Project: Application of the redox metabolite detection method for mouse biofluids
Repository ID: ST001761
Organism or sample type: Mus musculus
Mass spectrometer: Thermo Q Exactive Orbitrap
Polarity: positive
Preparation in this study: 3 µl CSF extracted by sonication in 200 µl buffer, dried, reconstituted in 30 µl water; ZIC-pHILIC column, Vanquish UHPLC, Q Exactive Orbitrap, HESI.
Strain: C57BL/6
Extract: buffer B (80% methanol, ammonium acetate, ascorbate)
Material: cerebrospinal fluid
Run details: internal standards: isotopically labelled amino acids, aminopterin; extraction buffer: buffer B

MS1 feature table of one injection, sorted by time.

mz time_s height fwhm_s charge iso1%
282.118 298 6.8e4 32 - -
118.086 298 5.2e4 36 - -
140.079 298 4.1e4 21 - -
404.235 298 3.4e4 127 - -
193.122 298 3.4e4 23 - -
362.211 298 3.3e4 50 - -
422.383 298 2.8e4 14 - -
356.221 298 2.7e4 12 - -
527.434 298 2.7e4 12 - -
238.180 298 2.7e4 14 - -
252.188 298 2.5e4 23 - -
410.186 299 2.7e4 18 - -
760.217 299 2.0e4 20 - -
229.154 301 5.7e4 18 - -
301.139 301 2.3e4 17 - -
187.108 301 1.9e4 14 - -
165.066 302 4.0e4 24 - -
138.055 302 3.1e4 17 - -
432.105 302 3.0e4 21 - -
169.058 302 2.9e4 12 - -
220.177 302 2.8e4 74 - -
278.247 302 2.7e4 17 - -
174.112 302 2.6e4 17 - -
305.171 302 2.4e4 20 - -
226.097 302 2.1e4 15 - -
246.060 304 3.9e4 24 - -
880.824 304 2.5e4 9 - -
294.263 304 2.5e4 24 - -
416.214 304 2.3e4 11 - -
436.304 304 2.2e4 36 - -
329.159 304 2.2e4 20 - -
128.071 304 2.2e4 15 - -
352.123 305 4.6e4 29 - -
139.098 305 3.6e4 23 - -
483.408 305 2.7e4 30 - -
448.350 307 2.7e4 53 - -
740.674 307 2.3e4 12 - -
189.073 309 5.0e4 23 - -
74.060 309 2.3e4 44 - -
209.165 309 1.8e4 24 - -
184.024 310 7.8e4 21 - -
252.071 310 4.4e4 20 - -
221.998 310 4.3e4 23 - -
287.221 310 3.6e4 94 - -
159.157 310 3.6e4 127 - -
267.980 310 3.2e4 18 - -
172.097 310 3.1e4 68 - -
223.082 310 3.1e4 20 - -
154.086 310 2.1e4 36 - -
156.102 310 1.9e4 6 - -
343.187 310 1.8e4 9 - -
182.104 312 7.8e4 18 - -
143.154 312 7.7e4 62 - -
118.050 312 4.8e4 21 - -
334.113 312 3.0e4 20 - -
182.165 312 2.2e4 11 - -
682.595 312 2.2e4 17 - -
203.102 312 2.1e4 15 - -
191.128 312 2.1e4 17 - -
196.126 313 2.8e4 57 - -
156.991 313 2.6e4 6 - -
425.364 313 2.4e4 9 - -
82.014 313 2.3e4 15 - -
185.117 313 2.3e4 27 - -
317.149 313 2.3e4 21 - -
207.959 315 1.9e4 11 - -
201.048 316 4.8e4 15 - -
74.098 316 3.8e4 11 - -
137.071 316 2.9e4 17 - -
261.972 316 2.8e4 17 - -
247.226 316 2.6e4 9 - -
247.092 318 7.8e4 23 - -
228.098 318 3.7e4 17 - -
197.154 318 2.6e4 11 - -
170.118 318 1.9e4 29 - -
142.086 319 2.8e4 42 - -
280.162 319 2.5e4 27 - -
376.060 319 2.3e4 21 - -
832.238 319 2.3e4 18 - -
445.119 319 2.0e4 15 - -
296.043 321 3.0e4 26 - -
279.180 321 2.8e4 18 - -
686.199 321 2.4e4 27 - -
226.097 321 2.2e4 27 - -
165.113 321 2.2e4 18 - -
234.149 321 2.0e4 17 - -
308.097 322 6.5e4 33 - -
173.154 322 3.3e4 201 - -
410.186 322 2.6e4 51 - -
122.060 324 2.8e4 41 - -
712.643 324 1.9e4 12 - -
155.081 325 6.9e4 21 - -
444.308 325 5.1e4 27 - -
140.013 325 3.4e4 17 - -
600.467 325 2.8e4 15 - -
251.070 325 2.4e4 20 - -
405.299 325 2.2e4 15 - -
131.118 325 2.2e4 17 - -
150.128 325 1.6e4 9 - -
239.102 327 3.0e4 15 - -
